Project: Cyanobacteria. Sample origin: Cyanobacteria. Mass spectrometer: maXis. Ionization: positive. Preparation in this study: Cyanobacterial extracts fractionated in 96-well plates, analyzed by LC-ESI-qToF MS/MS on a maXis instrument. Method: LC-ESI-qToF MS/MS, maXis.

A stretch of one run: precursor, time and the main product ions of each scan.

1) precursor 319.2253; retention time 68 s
Peak m/z     abundance
84.957       0.06
116.970      0.09
121.914      0.09
128.939      0.10
136.977      0.06
162.974      1.00
164.968      0.07
168.900      0.07
180.986      0.22
181.008      0.09
182.992      0.07
197.974      0.06
198.992      0.07
199.962      0.07
233.154      0.08
240.986      0.70
241.990      0.06
242.997      0.07
259.009      0.08
260.896      0.09
295.138      0.05
295.929      0.08
317.112      0.07
319.225      0.06

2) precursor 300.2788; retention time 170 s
Peak m/z     abundance
141.143      0.07
146.068      0.07
153.095      0.06
157.026      0.07
166.077      0.09
172.008      0.08
174.065      0.08
174.084      0.07
176.979      0.07
177.875      0.07
210.161      0.07
211.109      0.07
212.105      0.07
216.056      0.08
219.097      0.14
220.100      0.26
221.102      0.08
222.146      0.08
223.947      0.08
226.070      0.08
226.148      0.07
227.050      0.07
227.079      0.08
249.134      0.07
253.032      0.07
253.073      0.06
261.115      0.08
263.727      0.06
267.997      0.08
272.187      0.07
281.081      0.07
281.185      0.08
300.279      1.00

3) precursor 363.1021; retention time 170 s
Peak m/z     abundance
82.882       0.06
129.072      0.05
168.089      0.11
173.082      0.06
180.101      0.06
183.092      0.06
188.206      0.05
203.075      0.05
209.106      0.08
219.092      0.09
220.100      0.08
221.104      0.08
223.083      0.06
227.086      0.05
236.922      0.05
237.103      0.20
238.107      0.34
239.119      0.09
251.080      0.14
263.100      0.06
265.097      0.23
266.105      0.37
267.108      0.13
268.105      0.06
271.102      0.10
275.957      0.06
306.972      0.06
317.088      0.10
317.119      0.06
321.079      0.06
329.121      0.06
345.091      0.47
346.094      0.20
348.110      0.07
361.239      0.06
363.099      1.00

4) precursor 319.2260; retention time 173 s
Peak m/z     abundance
105.073      0.05
121.101      0.07
121.995      0.06
137.089      0.06
144.059      0.06
151.017      0.07
151.110      0.06
152.063      0.07
162.970      0.15
167.073      0.06
174.079      0.07
180.982      0.11
189.023      0.11
199.129      0.05
207.094      0.07
212.087      0.06
213.086      0.06
220.970      0.08
224.878      0.06
237.993      0.06
240.990      0.06
241.104      1.00
242.106      0.18
243.115      0.06
260.954      0.08
263.032      0.06
264.186      0.07
269.953      0.06
273.052      0.06
289.127      0.06
294.028      0.07
301.094      0.07
303.239      0.06
304.016      0.06
306.952      0.08
312.148      0.06

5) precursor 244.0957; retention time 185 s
Peak m/z     abundance
136.093      0.07
146.001      0.08
149.132      0.07
157.113      0.08
159.010      0.07
162.974      0.08
164.967      0.10
167.086      0.07
173.061      0.09
174.065      0.08
175.114      0.08
180.984      0.08
182.161      0.06
186.919      0.08
187.102      0.11
189.130      0.08
193.070      0.08
195.982      0.07
198.983      0.07
199.059      0.08
199.129      0.07
205.844      0.08
206.124      0.07
207.111      0.07
210.063      0.07
212.960      0.07
216.085      0.06
222.998      0.06
226.158      0.07
226.179      0.09
231.107      0.08
240.928      0.06
241.107      0.07
242.105      0.12
242.286      0.06
244.095      1.00

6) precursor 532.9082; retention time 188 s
Peak m/z     abundance
129.999      0.04
136.077      0.05
153.004      0.04
188.108      0.04
199.090      0.04
210.060      0.04
223.135      0.05
241.061      0.04
243.042      0.04
279.040      0.04
287.964      0.04
295.117      0.04
317.172      0.04
332.960      0.05
339.174      0.04
347.104      0.06
351.019      0.04
385.949      0.04
386.959      0.05
405.089      0.05
407.207      0.05
411.036      0.05
424.152      0.04
425.050      0.05
445.084      0.04
453.032      0.06
455.129      0.05
466.884      0.05
475.027      0.05
488.989      0.04
492.038      0.04
521.462      0.04
530.908      0.35
531.283      0.05
531.337      0.05
532.905      1.00

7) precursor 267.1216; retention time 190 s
Peak m/z     abundance
95.088       0.32
109.114      0.37
113.072      0.37
121.027      0.68
134.028      0.34
137.098      0.36
143.062      0.67
147.080      0.32
149.020      0.60
149.959      0.34
169.026      0.37
177.984      0.58
182.054      0.40
184.054      0.46
185.046      1.00
185.987      0.38
186.042      0.59
186.061      0.34
196.052      0.37
201.001      0.41
202.987      0.34
206.991      0.32
207.988      0.39
209.055      0.36
211.159      0.34
212.784      0.33
232.932      0.39
245.927      0.40
249.216      0.33
251.969      0.34
264.971      0.38
265.083      0.40
265.151      0.34
265.169      0.57
265.293      0.35
267.120      0.60

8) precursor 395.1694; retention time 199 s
Peak m/z     abundance
139.058      0.06
152.058      0.07
175.109      0.07
184.960      0.07
197.060      0.07
206.007      0.09
207.102      0.08
207.135      0.06
214.952      0.06
215.127      0.08
221.088      0.06
232.079      0.07
256.007      0.07
261.108      0.08
273.223      0.06
283.956      0.06
286.106      0.07
287.154      0.07
294.994      0.06
305.993      0.07
307.970      0.06
317.988      0.06
318.208      0.07
333.199      0.07
336.156      0.07
337.142      0.07
353.039      0.06
357.033      0.09
377.217      0.06
377.248      0.07
386.925      0.06
392.956      0.09
393.038      0.07
393.195      0.10
393.240      0.06
395.170      1.00

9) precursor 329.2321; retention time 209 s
Peak m/z     abundance
44.909       0.04
81.923       0.04
109.099      0.04
133.067      0.05
141.070      0.04
143.084      0.04
151.022      0.04
170.068      0.05
189.089      0.04
195.097      0.04
196.898      0.04
198.108      0.04
201.001      0.04
209.058      0.04
215.101      0.04
220.124      0.06
221.124      0.04
221.992      0.05
234.137      0.04
245.098      0.04
249.106      0.06
251.162      0.07
253.156      0.04
255.142      0.03
257.219      0.04
267.942      0.04
276.963      0.04
289.114      0.04
300.990      0.04
309.138      0.04
313.190      0.03
327.254      0.04
327.308      0.04
329.229      1.00

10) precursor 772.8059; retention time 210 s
Peak m/z     abundance
184.961      0.20
186.956      0.29
198.972      0.18
200.973      0.30
202.957      0.10
210.070      0.11
226.063      0.17
227.067      0.25
289.969      0.14
303.973      0.32
305.972      0.32
306.977      0.14
307.986      0.45
308.998      0.14
340.979      0.11
382.892      0.30
384.893      0.26
385.909      0.14
386.901      0.60
388.900      0.20
389.906      0.14
396.905      0.23
398.914      0.20
400.897      0.11
414.900      0.12
521.932      0.12
574.828      0.20
575.828      0.12
584.847      0.14
586.825      0.11
597.849      0.13
598.837      0.13
600.853      0.19
768.802      0.13
770.805      0.41
772.801      1.00

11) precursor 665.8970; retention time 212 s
Peak m/z     abundance
226.062      0.58
227.068      0.28
252.913      0.19
272.923      0.27
288.940      0.25
296.949      0.22
304.980      1.00
305.987      0.70
306.979      0.65
307.985      0.68
308.947      0.22
343.928      0.20
350.925      0.26
351.934      0.42
352.435      0.21
352.936      0.43
353.926      0.20
364.945      0.21
378.942      0.22
384.905      0.21
386.901      0.42
387.913      0.19
396.444      0.21
396.946      0.33
397.445      0.32
399.446      0.21
427.900      0.33
428.897      0.43
429.401      0.24
437.908      0.26
438.900      0.29
442.861      0.24
451.923      0.22
459.933      0.23
559.902      0.23
568.823      0.19

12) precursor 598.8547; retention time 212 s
Peak m/z     abundance
186.958      0.12
188.132      0.12
214.967      0.24
215.970      0.17
216.969      0.32
303.973      0.41
305.971      0.64
315.972      0.19
316.972      0.17
317.976      0.18
318.978      0.14
351.176      0.12
368.886      0.23
377.004      0.14
395.013      0.17
395.944      0.12
396.020      0.18
396.883      0.48
398.952      0.12
402.997      0.13
420.997      0.16
422.010      0.28
439.009      0.15
441.006      0.15
485.928      0.13
498.920      0.17
501.918      0.18
503.949      0.12
516.929      0.19
517.935      0.30
519.936      0.93
520.932      0.20
521.935      0.39
588.128      0.12
596.857      0.56
598.850      1.00

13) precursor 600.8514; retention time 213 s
Peak m/z     abundance
214.945      0.08
214.970      0.18
216.968      0.09
267.942      0.07
273.055      0.07
303.973      0.13
305.970      0.33
306.975      0.09
315.977      0.13
317.969      0.10
321.004      0.08
365.355      0.07
386.023      0.07
390.991      0.07
396.890      0.14
421.008      0.11
422.013      0.11
422.998      0.07
424.014      0.09
436.418      0.08
437.999      0.09
439.014      0.13
440.011      0.27
441.014      0.13
442.010      0.08
484.922      0.09
501.929      0.11
502.932      0.07
517.931      0.32
518.934      0.26
519.933      1.00
520.932      0.32
521.933      0.37
597.861      0.09
598.852      0.62
600.849      0.51

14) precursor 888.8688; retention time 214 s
Peak m/z     abundance
169.065      0.02
226.062      0.05
227.070      0.05
287.969      0.02
304.979      0.03
305.985      0.05
306.978      0.07
307.986      0.08
342.920      0.02
352.934      0.04
353.938      0.02
380.948      0.03
386.905      0.05
388.903      0.04
398.445      0.03
399.955      0.02
428.894      0.02
429.898      0.03
438.900      0.02
440.900      0.03
452.929      0.24
453.932      0.10
454.928      1.00
455.932      0.16
456.926      0.59
457.930      0.08
461.430      0.02
461.920      0.03
472.940      0.02
667.884      0.02
668.389      0.03
668.886      0.07
669.396      0.08
669.885      0.07
670.389      0.03
670.895      0.03

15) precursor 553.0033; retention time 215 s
Peak m/z     abundance
121.060      0.11
163.074      0.12
206.218      0.13
210.088      0.09
226.070      0.10
231.083      0.17
240.085      0.09
241.101      0.11
254.014      0.12
278.159      0.09
290.937      0.09
295.973      0.10
296.086      0.10
304.978      0.09
313.173      0.11
324.028      0.10
334.973      0.11
341.096      0.09
350.996      0.11
360.906      0.10
366.049      0.12
367.021      0.11
368.037      0.20
424.037      0.11
454.929      0.13
457.929      0.13
471.076      0.87
472.081      0.15
473.077      0.91
474.068      0.10
489.903      0.10
504.933      0.09
514.900      0.18
534.919      0.12
551.005      0.67
553.000      1.00

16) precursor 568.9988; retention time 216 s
Peak m/z     abundance
135.057      0.14
168.055      0.16
168.960      0.12
170.962      0.13
175.078      0.11
181.126      0.10
186.955      0.11
223.057      0.10
309.107      0.11
313.965      0.14
316.976      0.10
342.016      0.10
343.929      0.10
345.126      0.11
349.016      0.10
351.932      0.10
352.016      0.17
360.899      0.10
379.237      0.12
406.999      0.10
442.020      0.13
443.025      0.18
456.920      0.13
470.885      0.11
489.010      0.11
516.154      0.11
523.382      0.12
523.935      0.10
526.886      0.14
544.895      0.21
545.896      0.12
546.905      0.12
549.014      0.12
566.836      0.11
567.005      0.66
568.998      1.00

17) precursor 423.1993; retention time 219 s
Peak m/z     abundance
105.070      0.08
137.901      0.09
167.017      0.08
183.035      0.08
183.097      0.08
209.844      0.08
213.173      0.07
216.141      0.08
218.097      0.08
237.158      0.08
258.913      0.08
288.909      0.11
306.969      0.09
308.156      0.08
309.138      0.12
318.034      0.08
319.213      0.08
321.240      0.08
341.211      0.07
344.103      0.08
346.985      0.08
347.156      0.08
347.184      0.09
348.986      0.16
354.668      0.08
367.668      0.09
368.226      0.09
376.193      0.08
377.952      0.08
381.081      0.08
386.051      0.08
412.902      0.10
420.267      0.10
420.300      0.08
421.246      0.10
423.196      1.00

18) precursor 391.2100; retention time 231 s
Peak m/z     abundance
118.038      0.10
123.055      0.18
135.078      0.16
141.070      0.09
149.061      0.12
153.039      0.09
161.065      0.09
170.105      0.12
181.064      0.22
191.069      1.00
192.069      0.15
199.077      0.10
207.058      0.11
215.101      0.09
229.160      0.10
244.920      0.09
245.115      0.12
246.116      0.13
247.129      0.31
258.942      0.11
260.152      0.10
288.167      0.10
290.972      0.16
291.104      0.10
294.127      0.10
303.125      0.18
306.974      0.13
307.986      0.48
308.987      0.17
315.141      0.09
337.786      0.09
355.186      0.13
357.207      0.10
388.898      0.12
389.222      0.12
391.212      0.23

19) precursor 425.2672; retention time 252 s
Peak m/z     abundance
164.161      0.10
178.003      0.08
183.038      0.08
188.048      0.08
190.098      0.08
192.068      0.11
193.031      0.08
193.120      0.08
218.889      0.08
221.153      0.10
227.070      0.09
240.919      0.08
260.932      0.09
266.065      0.11
289.093      0.08
309.089      0.10
311.157      0.11
313.197      0.10
317.009      0.10
331.212      0.08
337.043      0.10
342.967      0.09
343.217      0.08
346.967      0.10
347.154      0.08
360.147      0.09
367.153      0.12
368.428      0.08
384.995      0.08
392.132      0.12
402.202      0.08
403.249      0.08
406.276      0.10
423.205      0.09
423.248      0.09
425.262      1.00

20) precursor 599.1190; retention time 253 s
Peak m/z     abundance
132.045      0.10
149.096      0.08
176.027      0.07
237.076      0.09
239.100      0.09
264.160      0.07
271.095      0.10
299.101      0.08
299.962      0.10
308.977      0.09
323.023      0.10
340.014      0.08
346.927      0.09
358.227      0.09
390.223      0.08
407.123      0.08
428.101      0.09
433.865      0.10
435.899      0.08
443.126      0.08
447.948      0.11
458.009      0.08
468.944      0.08
482.811      0.08
485.930      0.09
486.825      0.10
508.949      0.09
510.517      0.09
521.613      0.09
522.851      0.14
535.813      0.09
545.606      0.08
549.029      0.09
553.061      0.08
559.167      0.08
599.117      1.00

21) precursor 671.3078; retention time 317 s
Peak m/z     abundance
171.100      0.04
187.113      0.04
195.117      0.04
249.093      0.05
258.082      0.05
269.110      0.05
340.194      0.04
357.200      0.05
399.247      0.05
441.227      0.06
449.049      0.04
487.216      0.05
491.452      0.04
493.227      0.04
516.059      0.04
521.251      0.05
548.241      0.04
551.265      0.04
560.260      0.05
575.217      0.06
581.708      0.04
588.409      0.04
593.276      0.21
594.282      0.12
595.278      0.07
612.297      0.05
621.273      0.11
623.286      0.04
626.816      0.04
640.295      0.04
653.214      0.04
653.302      0.11
654.300      0.09
655.314      0.04
658.135      0.04
671.308      1.00

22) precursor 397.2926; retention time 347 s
Peak m/z     abundance
84.867       0.07
113.022      0.07
122.065      0.08
147.116      0.08
211.126      0.07
221.044      0.07
227.055      0.10
231.143      0.06
232.963      0.06
237.161      0.06
246.190      0.07
263.122      0.11
270.201      0.07
273.121      0.07
283.207      0.10
294.946      0.08
295.190      0.71
295.254      0.07
317.108      0.07
317.209      0.06
318.215      0.07
329.147      0.11
337.029      0.07
351.366      0.07
357.075      0.08
357.956      0.06
374.196      0.06
375.213      0.06
379.315      0.08
383.049      0.06
385.042      0.09
390.820      0.07
394.749      0.08
395.242      0.13
395.398      0.09
397.293      1.00

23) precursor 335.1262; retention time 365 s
Peak m/z     abundance
91.054       0.07
93.083       0.08
95.085       0.08
123.081      0.11
127.070      0.08
131.088      0.11
140.140      0.08
161.108      0.08
165.024      0.08
165.095      0.09
170.102      0.07
174.102      0.08
189.038      0.08
189.128      0.08
189.166      0.08
191.096      0.08
191.140      0.08
195.031      0.08
217.050      0.07
220.131      0.09
236.145      0.08
240.987      0.09
242.150      0.07
250.141      0.08
273.148      0.07
279.067      0.07
284.158      0.10
293.135      0.08
310.035      0.09
314.883      0.08
314.982      0.07
331.140      0.12
332.133      0.07
333.200      0.07
333.245      0.09
335.126      1.00

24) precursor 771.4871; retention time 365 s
Peak m/z     abundance
197.065      0.09
209.058      0.08
210.064      0.08
215.093      0.11
272.983      0.09
297.242      0.08
301.142      0.09
303.974      0.09
304.987      0.09
305.966      0.09
342.172      0.10
367.879      0.09
382.884      0.17
384.890      0.12
386.882      0.17
393.991      0.09
398.877      0.26
399.885      0.11
400.889      0.08
402.895      0.10
419.982      0.09
452.904      0.09
609.940      0.09
610.947      0.15
612.944      0.11
613.950      0.10
615.011      0.10
672.748      0.09
685.372      0.09
687.395      0.08
689.880      0.13
690.874      0.14
691.861      0.12
693.862      0.11
735.026      0.09
771.487      1.00

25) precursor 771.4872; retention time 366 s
Peak m/z     abundance
158.061      0.09
195.003      0.18
197.104      0.13
207.014      0.11
213.167      0.12
226.963      0.09
242.891      0.10
280.982      0.09
285.151      0.12
297.242      0.09
305.970      0.15
321.967      0.11
322.980      0.09
324.000      0.11
329.205      0.12
340.062      0.10
342.919      0.09
355.243      0.09
382.904      0.15
384.877      0.14
419.281      0.12
419.697      0.09
512.009      0.10
517.912      0.10
525.357      0.09
569.166      0.10
574.697      0.11
582.452      0.09
593.946      0.10
609.942      0.09
611.959      0.10
639.072      0.11
664.292      0.09
688.871      0.12
694.870      0.11
771.485      1.00

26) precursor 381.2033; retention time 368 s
Peak m/z     abundance
46.999       0.11
125.993      0.12
133.101      0.10
145.991      0.09
172.046      0.16
176.084      0.12
190.048      0.09
197.078      0.21
201.056      0.13
205.089      0.11
217.082      1.00
218.090      0.13
219.160      0.11
221.056      0.12
221.082      0.09
244.149      0.12
257.112      0.13
257.149      0.14
258.113      0.11
267.206      0.09
274.139      0.10
286.012      0.10
287.144      0.10
295.108      0.12
297.143      0.11
301.139      0.24
302.148      0.13
304.130      0.09
331.100      0.09
334.291      0.09
339.188      0.09
351.303      0.09
363.190      0.13
365.205      0.17
368.879      0.09
381.203      0.17

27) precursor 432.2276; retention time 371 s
Peak m/z     abundance
95.085       0.05
128.062      0.05
135.060      0.05
163.894      0.04
166.157      0.05
195.137      0.05
213.043      0.06
226.951      0.07
235.174      0.05
237.266      0.05
241.108      0.05
245.142      0.05
248.996      0.05
265.982      0.06
267.135      0.04
271.214      0.06
301.993      0.04
305.208      0.05
317.182      0.05
319.264      0.08
340.954      0.06
343.221      0.05
351.110      0.05
359.221      0.05
367.013      0.05
375.712      0.05
381.844      0.05
382.357      0.05
383.257      0.04
392.030      0.05
392.164      0.05
403.050      0.05
421.113      0.05
429.326      0.05
430.399      0.05
432.227      1.00

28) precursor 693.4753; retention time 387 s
Peak m/z     abundance
186.958      0.08
207.128      0.09
226.956      0.08
227.064      0.08
234.810      0.09
262.090      0.09
287.174      0.08
288.921      0.08
290.910      0.08
302.172      0.09
311.179      0.09
331.226      0.16
357.858      0.10
360.884      0.08
362.932      0.08
383.189      0.10
386.269      0.09
387.257      0.09
389.236      0.09
392.053      0.08
405.266      0.09
408.244      0.08
419.191      0.08
492.555      0.08
516.348      0.08
530.074      0.08
535.684      0.11
545.857      0.09
552.494      0.08
595.085      0.08
597.807      0.09
630.061      0.08
646.109      0.09
690.758      0.09
691.259      0.10
693.476      1.00

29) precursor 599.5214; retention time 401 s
Peak m/z     abundance
156.807      0.03
173.011      0.03
178.165      0.03
181.115      0.03
243.142      0.03
251.976      0.03
252.295      0.03
270.314      0.15
271.053      0.03
279.163      0.03
296.014      0.04
311.151      0.03
311.256      1.00
312.169      0.03
312.260      0.23
313.257      0.05
333.211      0.03
376.201      0.03
387.084      0.03
388.899      0.03
429.209      0.03
434.997      0.03
435.849      0.03
451.139      0.04
477.743      0.03
492.043      0.04
513.386      0.04
519.329      0.03
519.919      0.03
532.033      0.03
539.297      0.03
543.674      0.03
573.132      0.03
579.425      0.03
582.284      0.03
597.352      0.03

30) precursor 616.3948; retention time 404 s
Peak m/z     abundance
173.006      0.09
186.963      0.10
187.148      0.09
198.134      0.10
210.141      0.10
217.061      0.10
219.759      0.10
260.074      0.09
291.148      0.11
293.107      0.10
311.257      1.00
312.289      0.10
327.189      0.11
327.229      0.09
331.221      0.20
332.224      0.11
347.260      0.09
349.176      0.10
362.193      0.28
363.824      0.12
365.150      0.08
375.210      0.10
398.996      0.10
418.967      0.12
425.264      0.09
428.946      0.11
446.156      0.09
496.060      0.09
503.339      0.09
523.096      0.09
527.690      0.15
554.246      0.09
564.408      0.09
589.849      0.09
614.487      0.09
616.394      0.30
